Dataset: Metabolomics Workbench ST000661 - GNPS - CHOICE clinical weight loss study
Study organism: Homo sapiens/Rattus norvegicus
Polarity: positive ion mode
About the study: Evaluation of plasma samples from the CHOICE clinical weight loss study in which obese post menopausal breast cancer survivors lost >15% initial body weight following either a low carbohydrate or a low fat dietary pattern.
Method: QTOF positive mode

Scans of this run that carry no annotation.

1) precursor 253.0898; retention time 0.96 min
<mz>59.0642 88.9378 114.9522 116.9686 134.9784 152.9890 165.0536 195.0360 253.0899</mz>
<intensity>0.42 0.03 0.03 0.75 0.06 0.04 0.02 1.00 0.10</intensity>

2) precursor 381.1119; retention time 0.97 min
<mz>84.0813 149.0271 154.9312 180.1367 195.0425 195.0486 219.8766 239.1313 303.9886 381.1108</mz>
<intensity>0.06 0.03 0.05 0.03 0.07 0.03 0.03 0.15 0.17 1.00</intensity>

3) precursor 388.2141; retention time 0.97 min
<mz>116.9711 129.0575 163.0713 175.0171 194.0535 231.0809 259.0726 315.1381 371.1963 388.2135</mz>
<intensity>0.16 0.13 0.19 0.42 0.11 0.06 0.09 1.00 0.77 0.96</intensity>

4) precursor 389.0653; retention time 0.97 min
<mz>116.9682 134.9787 152.9895 195.0360 371.0553 389.0664</mz>
<intensity>0.32 0.05 0.03 1.00 0.19 0.06</intensity>

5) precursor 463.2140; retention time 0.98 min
<mz>59.0632 59.0724 342.0205 384.9678 402.8835 407.0820 445.0083 463.2134</mz>
<intensity>0.29 0.16 0.12 0.09 0.10 0.03 0.10 1.00</intensity>

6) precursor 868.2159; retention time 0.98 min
<mz>559.1427 559.1718 560.1613 570.1728 570.1851 614.1606 632.1838 674.1843 808.1962 868.2125</mz>
<intensity>0.08 0.02 0.05 0.02 0.05 1.00 0.02 0.17 0.84 0.93</intensity>

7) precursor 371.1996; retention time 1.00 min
<mz>59.0644 116.9682 175.0147 195.0357 268.9475 310.9969 315.1355 329.0082 353.0401 371.2015</mz>
<intensity>0.10 0.55 0.23 1.00 0.10 0.16 0.61 0.48 0.10 0.51</intensity>

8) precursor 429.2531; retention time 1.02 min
<mz>59.0639 116.9683 193.0202 195.0360 235.0639 235.0781 308.9695 329.0008 371.0537 429.2519</mz>
<intensity>0.33 0.14 0.11 0.22 0.09 0.10 0.08 0.08 0.55 1.00</intensity>

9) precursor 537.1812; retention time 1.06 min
<mz>116.9652 195.0334 282.0612 343.2192 371.0623 372.9403 476.9941 477.1920 481.1678 537.1832</mz>
<intensity>0.11 1.00 0.06 0.04 0.08 0.07 0.21 0.10 0.35 0.11</intensity>

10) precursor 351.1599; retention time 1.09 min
<mz>193.0639 195.0338 203.0871 221.0971 231.0836 232.9802 233.0636 259.0763 277.0856 351.1609</mz>
<intensity>0.60 0.11 0.11 0.25 0.18 0.12 0.20 0.23 1.00 0.27</intensity>

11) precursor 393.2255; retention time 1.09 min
<mz>115.0759 149.0236 167.0335 195.0345 232.9818 293.1916 302.1877 310.1551 311.1868 376.2603</mz>
<intensity>0.07 0.43 0.06 0.05 0.05 0.06 0.10 0.05 0.05 1.00</intensity>

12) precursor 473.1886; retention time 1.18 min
<mz>116.9683 134.9768 195.0363 279.0908 390.9822</mz>
<intensity>0.18 0.05 1.00 0.10 0.02</intensity>

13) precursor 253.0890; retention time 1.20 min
<mz>59.0640 88.9374 116.9683 134.9795 152.9901 195.0354 253.0896</mz>
<intensity>0.37 0.02 0.71 0.05 0.02 1.00 0.10</intensity>

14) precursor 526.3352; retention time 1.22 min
<mz>89.0653 131.0234 145.1075 147.1350 337.2772 337.2986 384.0667 385.2733 467.2804 508.2848</mz>
<intensity>0.02 0.04 0.04 0.04 0.14 0.06 0.04 1.00 0.17 0.10</intensity>

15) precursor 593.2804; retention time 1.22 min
<mz>116.9695 134.9811 195.0353 199.0741 399.2526 477.2416 533.2941 534.2510 576.2500 593.2847</mz>
<intensity>0.10 0.06 1.00 0.02 0.10 0.05 0.05 0.03 0.03 0.62</intensity>

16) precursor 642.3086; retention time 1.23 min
<mz>104.1101 162.9445 296.0598 343.1966 463.1854 479.1865 523.2155 526.2611 582.2896 642.3107</mz>
<intensity>0.04 0.02 0.02 0.12 0.03 0.04 0.04 0.12 0.20 1.00</intensity>

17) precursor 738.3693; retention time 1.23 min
<mz>184.0735 526.3306 544.3409 738.3688</mz>
<intensity>0.18 0.04 1.00 0.18</intensity>

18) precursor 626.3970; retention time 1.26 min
<mz>104.1084 184.0730 510.2844 550.3303 566.3042 568.3402 574.3088 626.3902</mz>
<intensity>0.07 0.13 0.03 0.05 0.02 1.00 0.03 0.10</intensity>

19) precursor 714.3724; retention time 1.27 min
<mz>184.0733 502.3288 520.3413 714.3686</mz>
<intensity>0.19 0.05 1.00 0.15</intensity>

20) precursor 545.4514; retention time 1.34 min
<mz>86.0988 104.1088 105.1120 125.0007 166.0638 184.0743 185.0769 258.1110 527.3341 543.6179</mz>
<intensity>0.05 0.26 0.07 0.08 0.03 1.00 0.32 0.03 0.56 0.09</intensity>

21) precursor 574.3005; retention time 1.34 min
<mz>83.0508 135.0214 176.0122 184.0735 204.0410 228.0394 322.0286 353.1870 368.0673 574.3046</mz>
<intensity>0.12 0.10 0.54 0.08 0.42 0.09 0.08 0.09 1.00 0.22</intensity>

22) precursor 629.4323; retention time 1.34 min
<mz>86.0983 104.1074 558.2916 558.3433 558.3676 558.3899 627.4347 629.4270</mz>
<intensity>0.15 0.01 0.04 0.10 0.02 0.02 0.07 1.00</intensity>

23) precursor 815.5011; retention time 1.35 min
<mz>104.1083 508.2668 521.3474 542.3301 544.3362 545.3428 566.3191 566.3496 586.3171 815.4967</mz>
<intensity>0.05 0.07 0.05 0.07 0.12 0.07 0.06 0.05 0.04 1.00</intensity>

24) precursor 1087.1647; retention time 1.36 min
<mz>520.3434 543.3317 544.3418 1063.6653 1082.6555 1083.7192 1083.7478 1085.4901 1085.6429 1087.1617</mz>
<intensity>0.01 0.01 0.03 0.01 0.01 0.01 0.01 0.01 0.02 1.00</intensity>

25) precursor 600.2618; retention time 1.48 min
<mz>59.0631 104.1077 459.2664 479.1894 518.3143 518.3378 540.2944 542.3229 559.1589 600.2610</mz>
<intensity>0.20 0.01 0.03 0.03 0.04 0.01 0.02 0.03 0.11 1.00</intensity>

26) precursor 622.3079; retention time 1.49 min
<mz>104.1093 232.9798 428.0283 516.3178 518.3102 561.1930 562.2238 604.0402 605.2788 622.2988</mz>
<intensity>0.08 0.08 0.11 0.08 0.10 0.20 0.09 0.26 0.09 1.00</intensity>

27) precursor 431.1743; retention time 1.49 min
<mz>116.9695 134.9762 134.9954 195.0361 217.0137 237.0839 279.1127 335.1849 375.1186 431.1772</mz>
<intensity>0.15 0.06 0.03 0.58 0.02 1.00 0.05 0.03 0.07 0.48</intensity>

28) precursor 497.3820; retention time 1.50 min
<mz>86.0984 125.0004 184.0744 185.0773 479.3345</mz>
<intensity>0.02 0.05 1.00 0.31 0.07</intensity>

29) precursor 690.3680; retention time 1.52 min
<mz>184.0734 478.3288 496.3408 630.1938 690.3746</mz>
<intensity>0.32 0.04 1.00 0.04 0.18</intensity>

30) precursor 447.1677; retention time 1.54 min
<mz>147.1192 195.0375 205.0428 223.0515 253.0843 259.0154 335.1923 391.1008 391.1252 447.1729</mz>
<intensity>0.08 0.13 0.03 0.10 0.03 0.09 0.07 0.05 0.05 1.00</intensity>

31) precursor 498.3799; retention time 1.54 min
<mz>86.0983 104.1074 105.1116 124.9993 184.0731 185.0758 186.0780 315.2798 480.3373 496.7718</mz>
<intensity>0.03 0.11 0.03 0.07 1.00 0.55 0.46 0.04 0.31 0.02</intensity>

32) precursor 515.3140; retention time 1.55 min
<mz>104.1080 240.1021 313.2740 316.9529 419.1891 431.1852 478.2611 478.3328 485.7770 515.3139</mz>
<intensity>0.13 0.05 0.07 0.02 0.04 0.04 0.03 0.16 0.06 1.00</intensity>

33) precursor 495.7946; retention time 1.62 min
<mz>124.9998 166.0638 184.0745 258.1216 313.2766 419.2490 478.3310 478.3625</mz>
<intensity>0.04 0.03 1.00 0.06 0.08 0.04 0.75 0.02</intensity>

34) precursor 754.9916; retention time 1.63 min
<mz>104.1096 184.0755 459.2466 478.3288 496.3399 518.3230 599.4704 654.2964 701.3849 754.9955</mz>
<intensity>0.04 0.05 0.02 0.04 0.25 0.25 0.03 0.02 0.03 1.00</intensity>

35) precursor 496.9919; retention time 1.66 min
<mz>86.0983 104.1075 125.0003 166.0621 184.0730 258.1097 313.2749 478.3282 479.3340 494.7787</mz>
<intensity>0.05 0.21 0.12 0.03 1.00 0.03 0.07 0.45 0.04 0.03</intensity>

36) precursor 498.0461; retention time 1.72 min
<mz>86.0983 104.1081 105.1100 124.9996 184.0737 185.0762 186.0773 314.2765 479.3341 480.3345</mz>
<intensity>0.06 0.19 0.06 0.06 1.00 0.29 0.05 0.07 0.44 0.17</intensity>

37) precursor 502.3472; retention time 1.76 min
<mz>104.1078 133.0867 161.0193 313.2728 339.2953 399.2564 405.3605 442.2905 443.2783 502.3501</mz>
<intensity>0.08 0.02 0.02 0.03 0.03 0.04 0.12 0.03 0.42 1.00</intensity>

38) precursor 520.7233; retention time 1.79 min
<mz>86.0976 104.1089 184.0732 184.0955 305.2301 461.2456 461.2720 478.3289 502.3278</mz>
<intensity>0.04 0.24 1.00 0.08 0.07 0.26 0.39 0.04 0.52</intensity>

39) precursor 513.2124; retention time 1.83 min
<mz>250.9827 393.1822 457.1536 457.1964 513.2170</mz>
<intensity>0.17 0.04 1.00 0.05 0.44</intensity>

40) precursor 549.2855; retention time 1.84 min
<mz>59.0637 59.0777 184.0727 185.0761 195.0318 435.1693 490.2443 504.3572 547.5574 549.2872</mz>
<intensity>0.16 0.04 0.09 0.03 0.01 0.02 0.04 0.02 0.02 1.00</intensity>

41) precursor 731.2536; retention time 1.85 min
<mz>146.8758 232.9804 324.9067 342.9166 343.1953 427.0143 537.2276 560.8121 713.2712 731.2528</mz>
<intensity>0.02 0.04 0.14 0.03 0.06 0.87 0.33 0.03 0.02 1.00</intensity>

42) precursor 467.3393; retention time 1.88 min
<mz>57.0840 71.0872 175.0803 177.0944 203.1020 273.0261 319.1935 407.2522 449.3390 467.3328</mz>
<intensity>0.09 0.10 0.30 0.15 0.32 0.28 0.10 0.46 1.00 0.82</intensity>

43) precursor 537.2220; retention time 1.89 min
<mz>148.8884 229.0021 232.9828 343.1942 435.1691 436.1782 477.1843 492.2339 535.5164 537.2266</mz>
<intensity>0.01 0.02 0.08 0.44 0.02 0.03 0.18 0.02 0.03 1.00</intensity>

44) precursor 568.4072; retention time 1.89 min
<mz>104.1097 184.0733 492.3402 507.2149 509.2693 510.3567 568.4008</mz>
<intensity>0.03 0.28 0.05 0.05 0.03 1.00 0.08</intensity>

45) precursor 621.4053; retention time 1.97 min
<mz>104.1085 184.0739 232.9868 427.0143 458.2101 504.3381 505.2770 510.3591 561.3041 603.0324</mz>
<intensity>0.19 0.57 0.34 1.00 0.35 0.22 0.28 0.44 0.61 0.29</intensity>

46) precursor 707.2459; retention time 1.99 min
<mz>217.0198 324.9095 427.0124 445.0252 457.1535 511.3586 512.3652 513.2153 513.3666 707.2508</mz>
<intensity>0.05 0.04 0.45 0.04 0.96 0.03 0.08 0.62 0.05 1.00</intensity>

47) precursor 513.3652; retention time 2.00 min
<mz>104.1089 105.1119 184.0716 185.0771 186.0778 232.9887 457.1523 495.3515 495.3690 513.3640</mz>
<intensity>0.04 0.03 0.13 0.10 0.08 0.03 0.45 0.02 0.06 1.00</intensity>

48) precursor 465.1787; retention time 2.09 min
<mz>112.9993 117.0105 147.0211 165.0314 195.0395 213.0519 259.0146 281.0518 409.1185 465.1828</mz>
<intensity>0.04 0.05 0.06 0.04 0.16 0.34 0.61 0.05 0.10 1.00</intensity>

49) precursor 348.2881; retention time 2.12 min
<mz>151.0592 221.1578 233.1626 313.2781 348.2903</mz>
<intensity>0.07 0.04 0.05 0.16 1.00</intensity>

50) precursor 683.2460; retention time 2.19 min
<mz>116.9682 125.0011 184.0738 195.0357 427.0143 546.3528 554.8416 562.3148 623.3461 683.2482</mz>
<intensity>0.11 0.04 0.18 1.00 0.03 0.04 0.05 0.03 0.04 0.78</intensity>

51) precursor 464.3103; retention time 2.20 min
<mz>84.0793 171.1398 208.0303 281.0555 292.2973 306.2399 310.3084 446.3151 464.3167</mz>
<intensity>0.02 0.07 0.02 0.01 0.21 0.01 0.20 0.12 1.00</intensity>

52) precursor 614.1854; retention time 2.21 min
<mz>184.0724 483.1226 496.1384 496.1635 529.8715 555.1697 614.1860</mz>
<intensity>0.10 0.01 0.02 0.01 0.02 0.15 1.00</intensity>

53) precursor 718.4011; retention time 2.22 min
<mz>184.0730 506.3605 524.3727 718.4017</mz>
<intensity>0.31 0.03 1.00 0.20</intensity>

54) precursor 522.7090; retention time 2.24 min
<mz>104.1089 121.1131 125.0002 166.0614 184.0740 339.3065 504.3453 504.3848</mz>
<intensity>0.30 0.03 0.13 0.04 1.00 0.11 0.84 0.14</intensity>

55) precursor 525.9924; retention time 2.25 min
<mz>86.0984 124.9999 184.0736 185.0765 186.0795 507.3634</mz>
<intensity>0.03 0.04 1.00 0.33 0.03 0.08</intensity>

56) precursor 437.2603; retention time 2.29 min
<mz>295.1969 313.2058 331.2233 336.2235 355.2171 355.2637 377.2025 395.2062 396.2461 437.2601</mz>
<intensity>1.00 0.08 0.04 0.13 0.07 0.03 0.37 0.03 0.04 0.10</intensity>

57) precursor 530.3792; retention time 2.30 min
<mz>104.1082 232.9832 250.9931 341.3072 347.3155 427.2768 471.3089 489.2260 507.2339 530.3821</mz>
<intensity>0.01 0.12 0.01 0.12 0.04 0.02 0.36 0.46 0.02 1.00</intensity>

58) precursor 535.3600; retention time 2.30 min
<mz>104.1077 184.0790 240.0988 341.3107 453.1823 475.2649 487.2919 490.3182 506.3636 535.3589</mz>
<intensity>0.15 0.05 0.05 0.05 0.23 0.09 0.03 0.14 0.17 1.00</intensity>

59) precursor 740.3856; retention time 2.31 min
<mz>487.2820 546.3553 740.3849</mz>
<intensity>0.20 1.00 0.17</intensity>

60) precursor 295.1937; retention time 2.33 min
<mz>59.0646 116.9666 126.0659 127.0879 152.9858 195.0370 235.1675 237.0845 280.0815 295.1968</mz>
<intensity>0.01 0.14 0.02 0.02 0.02 0.20 0.01 0.18 0.03 1.00</intensity>

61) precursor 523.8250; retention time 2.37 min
<mz>86.0978 104.1084 124.9996 184.0734 258.1101 341.3053 447.2874 506.3625</mz>
<intensity>0.02 0.20 0.04 0.98 0.06 0.09 0.07 1.00</intensity>

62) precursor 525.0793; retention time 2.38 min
<mz>86.0981 104.1081 125.0001 184.0736 185.0764 258.1113 341.3070 506.3623 507.3655 522.7122</mz>
<intensity>0.07 0.22 0.11 1.00 0.04 0.04 0.07 0.50 0.11 0.06</intensity>

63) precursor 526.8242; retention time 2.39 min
<mz>86.0982 104.1077 105.1112 125.0002 184.0735 185.0767 186.0780 343.3134 508.3687 524.7220</mz>
<intensity>0.07 0.26 0.09 0.11 1.00 0.45 0.28 0.05 0.51 0.06</intensity>

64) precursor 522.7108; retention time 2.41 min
<mz>86.0989 104.1072 124.9989 184.0718 339.2850 504.3528 506.3574</mz>
<intensity>0.14 0.30 0.10 1.00 0.22 0.26 0.23</intensity>

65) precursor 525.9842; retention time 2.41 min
<mz>86.0986 104.1078 105.1116 125.0002 184.0731 185.0766 342.3081 448.2953 507.3657 523.7241</mz>
<intensity>0.06 0.23 0.06 0.12 1.00 0.26 0.06 0.04 0.52 0.06</intensity>

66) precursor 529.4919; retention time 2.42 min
<mz>104.1091 105.1084 106.1181 184.0743 185.0731 186.0761 187.0873 470.2949 470.3127 511.3747</mz>
<intensity>0.38 0.15 0.10 0.27 0.37 0.47 0.10 0.37 0.69 1.00</intensity>

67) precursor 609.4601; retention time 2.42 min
<mz>56.0560 71.0754 86.0981 184.0728 198.0892 341.3069 493.3166 538.3875 607.5805 609.4610</mz>
<intensity>0.01 0.01 0.25 0.01 0.02 0.01 0.01 0.11 0.01 1.00</intensity>

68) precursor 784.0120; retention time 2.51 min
<mz>104.1079 184.0741 506.3606 524.3729 543.3524 616.1768 784.0053</mz>
<intensity>0.04 0.07 0.06 1.00 0.07 0.04 0.24</intensity>

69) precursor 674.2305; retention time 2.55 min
<mz>219.1739 557.1649 614.1823 616.1771 638.1515 674.2369</mz>
<intensity>0.06 0.07 0.29 1.00 0.03 0.22</intensity>

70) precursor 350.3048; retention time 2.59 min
<mz>112.0508 151.0943 195.0342 196.1467 224.1123 266.1674 309.2106 327.2352 333.2633 350.3069</mz>
<intensity>0.08 0.04 0.12 0.12 0.17 0.09 1.00 0.05 0.06 0.64</intensity>

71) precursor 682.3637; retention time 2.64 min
<mz>393.0874 525.1807 581.2444 637.3087 682.3652</mz>
<intensity>0.01 0.03 0.13 0.22 1.00</intensity>

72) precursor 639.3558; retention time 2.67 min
<mz>337.0252 338.0282 339.0295 394.0909 395.0934 471.1226 526.1835 527.1886 582.2482 583.2518</mz>
<intensity>0.04 0.04 0.04 0.05 0.05 0.04 0.10 0.25 0.21 1.00</intensity>

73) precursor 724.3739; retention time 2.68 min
<mz>88.0774 530.1229 581.2382 621.2097 659.2864 659.3279 664.1578 694.3206 724.3751</mz>
<intensity>0.13 0.01 0.07 0.02 0.23 0.04 0.02 0.03 1.00</intensity>

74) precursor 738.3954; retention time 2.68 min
<mz>102.0918 102.1279 525.1837 581.2526 581.2794 637.3068 659.2959 708.2992 720.3484 738.3979</mz>
<intensity>0.08 0.02 0.04 0.18 0.07 0.47 0.05 0.02 0.02 1.00</intensity>

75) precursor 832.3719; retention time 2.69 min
<mz>116.9676 195.0361 196.0397 638.1564</mz>
<intensity>0.07 1.00 0.20 0.02</intensity>

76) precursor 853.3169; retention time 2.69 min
<mz>217.0174 617.1832 659.2855 853.3173</mz>
<intensity>0.27 0.04 0.65 1.00</intensity>

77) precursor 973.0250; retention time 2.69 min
<mz>525.1794 581.2439 582.2490 637.3082 638.3117 654.3349 655.3393</mz>
<intensity>0.02 0.13 0.06 1.00 0.52 0.24 0.12</intensity>

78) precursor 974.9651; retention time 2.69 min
<mz>525.1862 581.2396 637.3062 638.3118 639.3116 654.3380 655.3528 656.3648 659.2892 974.9610</mz>
<intensity>0.02 0.17 0.89 0.11 0.04 0.13 0.03 0.02 0.69 1.00</intensity>

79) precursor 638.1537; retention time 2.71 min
<mz>337.0235 393.0915 394.0945 469.1247 470.1216 525.1797 526.1855 581.2454 582.2476 607.8327</mz>
<intensity>0.24 0.09 0.05 0.06 0.05 0.32 0.19 0.79 1.00 0.05</intensity>

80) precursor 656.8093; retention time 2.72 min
<mz>393.0848 525.1844 581.2462 582.2523 583.2462 637.3071 638.3124 639.3136 654.3384 656.8145</mz>
<intensity>0.05 0.14 0.37 0.10 0.32 1.00 0.04 0.95 0.12 0.23</intensity>

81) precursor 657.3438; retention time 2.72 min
<mz>527.1873 581.2430 583.2489 584.2539 616.1793 637.3070 638.3109 639.3090 640.3178 657.3392</mz>
<intensity>0.05 0.08 0.08 0.30 0.67 0.15 0.17 0.06 1.00 0.21</intensity>

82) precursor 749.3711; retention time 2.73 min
<mz>113.0721 469.0665 659.3140 660.3049 689.1123 689.1854 689.2705 693.3533 731.2367</mz>
<intensity>0.19 0.04 0.49 0.15 0.42 0.08 1.00 0.17 0.21</intensity>

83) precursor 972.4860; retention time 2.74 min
<mz>581.2418 637.3076 654.3370 654.3643 660.2929 869.1532 972.4880</mz>
<intensity>0.16 1.00 0.31 0.03 0.03 0.02 0.29</intensity>

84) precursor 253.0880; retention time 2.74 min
<mz>59.0639 88.9381 114.9530 116.9683 134.9782 152.9896 195.0365 253.0903</mz>
<intensity>0.45 0.02 0.03 0.79 0.05 0.03 1.00 0.08</intensity>

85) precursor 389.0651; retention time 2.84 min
<mz>116.9686 134.9793 152.9890 195.0364 371.0544 389.0648</mz>
<intensity>0.32 0.05 0.03 1.00 0.18 0.05</intensity>

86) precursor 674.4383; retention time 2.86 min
<mz>184.0733 498.1516 555.1693 557.1666 614.1833 616.1808 674.4417</mz>
<intensity>0.10 0.03 0.03 0.08 0.33 1.00 0.41</intensity>

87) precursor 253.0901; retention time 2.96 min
<mz>59.0637 88.9393 114.9538 116.9680 134.9783 152.9892 195.0363 253.0893</mz>
<intensity>0.41 0.02 0.03 0.71 0.07 0.04 1.00 0.08</intensity>

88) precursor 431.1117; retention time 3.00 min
<mz>116.9680 134.9792 152.9885 195.0353 237.0827 431.1090</mz>
<intensity>0.22 0.05 0.03 0.54 1.00 0.07</intensity>

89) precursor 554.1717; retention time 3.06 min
<mz>184.0678 190.9996 207.0379 223.0658 267.0040 281.0532 297.0828 355.0702 371.1042 519.1393</mz>
<intensity>0.02 0.03 0.16 0.26 0.19 0.21 0.04 0.56 1.00 0.03</intensity>

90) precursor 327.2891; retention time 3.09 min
<mz>59.0616 59.0741 67.0568 152.0608 174.9905 215.0303 228.0886 243.1389 251.0424 327.2939</mz>
<intensity>0.03 0.03 0.02 0.04 0.10 0.11 0.09 0.03 0.04 1.00</intensity>

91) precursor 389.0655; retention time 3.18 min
<mz>116.9683 134.9776 152.9892 195.0362 371.0565 389.0663</mz>
<intensity>0.32 0.04 0.02 1.00 0.17 0.05</intensity>

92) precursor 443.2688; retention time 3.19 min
<mz>309.2108 323.2255 327.2200 383.2476 443.2687</mz>
<intensity>1.00 0.17 0.10 0.13 0.85</intensity>

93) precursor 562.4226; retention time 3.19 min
<mz>104.1078 184.0720 217.0174 218.0228 367.2781 368.2853 502.2798 520.2875 521.2534 562.4249</mz>
<intensity>0.07 0.06 0.90 0.29 0.03 0.08 0.08 0.03 0.03 1.00</intensity>

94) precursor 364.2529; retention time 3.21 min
<mz>57.0769 253.2526 254.2552 255.2579 322.2058 323.2271 329.2950 341.2401 347.3082 364.2550</mz>
<intensity>0.02 0.02 0.04 0.08 0.03 1.00 0.42 0.12 0.20 0.07</intensity>

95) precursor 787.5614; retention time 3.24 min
<mz>309.2097 383.2454 401.2622 443.2694 503.1941 635.4924 653.5038 727.5417 769.4938 787.5643</mz>
<intensity>0.21 0.09 0.07 0.89 0.04 0.11 0.11 0.39 0.03 1.00</intensity>

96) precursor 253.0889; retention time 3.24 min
<mz>59.0641 88.9376 114.9529 116.9684 134.9805 152.9881 195.0368 253.0906</mz>
<intensity>0.50 0.02 0.03 0.87 0.07 0.04 1.00 0.07</intensity>

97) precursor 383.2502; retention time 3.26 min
<mz>323.2264 324.2351 341.2425 383.2484</mz>
<intensity>1.00 0.06 0.13 0.13</intensity>

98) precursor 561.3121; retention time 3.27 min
<mz>195.0379 217.0178 232.9833 305.2649 367.2899 399.1757 501.2785 502.2659 520.2849 561.3199</mz>
<intensity>0.03 1.00 0.03 0.03 0.12 0.06 0.39 0.07 0.16 0.48</intensity>

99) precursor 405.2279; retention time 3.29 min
<mz>116.9678 195.0345 323.2256 341.2387 364.2544 405.2285</mz>
<intensity>0.04 0.10 1.00 0.15 0.05 0.24</intensity>

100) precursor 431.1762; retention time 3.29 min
<mz>116.9677 134.9767 161.0370 179.0473 195.0354 225.0030 237.0834 243.0164 375.1271 431.1772</mz>
<intensity>0.17 0.04 0.21 0.05 0.73 0.04 1.00 0.09 0.03 0.52</intensity>
